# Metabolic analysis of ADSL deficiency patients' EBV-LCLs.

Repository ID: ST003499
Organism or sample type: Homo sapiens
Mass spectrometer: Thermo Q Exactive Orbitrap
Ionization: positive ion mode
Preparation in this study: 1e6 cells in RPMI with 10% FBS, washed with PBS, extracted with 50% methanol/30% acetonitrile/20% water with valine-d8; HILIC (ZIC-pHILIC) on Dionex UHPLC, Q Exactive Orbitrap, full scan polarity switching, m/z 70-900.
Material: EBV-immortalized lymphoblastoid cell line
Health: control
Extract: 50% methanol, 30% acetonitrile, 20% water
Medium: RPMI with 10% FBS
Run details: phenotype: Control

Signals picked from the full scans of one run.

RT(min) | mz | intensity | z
12.17 | 101.107 | 8.7e4 | -
12.20 | 98.984 | 8.0e5 | -
12.20 | 140.011 | 6.5e5 | -
12.22 | 416.860 | 5.8e5 | -
12.22 | 132.077 | 3.8e5 | -
12.22 | 316.961 | 2.4e5 | -
12.22 | 84.044 | 1.3e5 | -
12.22 | 528.839 | 1.3e5 | -
12.22 | 710.220 | 1.3e5 | -
12.22 | 105.954 | 8.8e4 | -
12.24 | 438.842 | 6.5e5 | -
12.24 | 712.078 | 4.2e5 | -
12.24 | 712.436 | 1.1e5 | -
12.26 | 324.059 | 2.3e5 | -
12.28 | 112.051 | 2.0e5 | -
12.28 | 188.958 | 1.2e5 | -
12.30 | 447.068 | 9.3e5 | 1
12.30 | 190.957 | 1.0e5 | -
12.30 | 218.110 | 1.0e5 | -
12.32 | 712.007 | 4.8e5 | -
12.32 | 104.119 | 3.6e5 | -
12.32 | 766.931 | 3.3e5 | -
12.32 | 774.313 | 2.4e5 | -
12.32 | 711.792 | 1.9e5 | 2
12.32 | 191.066 | 1.3e5 | -
12.32 | 664.608 | 1.3e5 | -
12.34 | 104.096 | 4.9e5 | -
12.34 | 104.101 | 1.2e5 | -
12.34 | 664.742 | 1.2e5 | -
12.34 | 838.671 | 1.1e5 | -
12.36 | 766.622 | 3.6e5 | -
12.36 | 711.935 | 2.9e5 | -
12.36 | 830.257 | 1.9e5 | -
12.39 | 830.508 | 5.0e5 | -
12.39 | 711.865 | 3.4e5 | -
12.39 | 830.840 | 2.5e5 | -
12.39 | 168.123 | 1.1e5 | -
12.41 | 830.590 | 5.0e5 | -
12.41 | 712.151 | 3.4e5 | -
12.41 | 706.798 | 1.9e5 | -
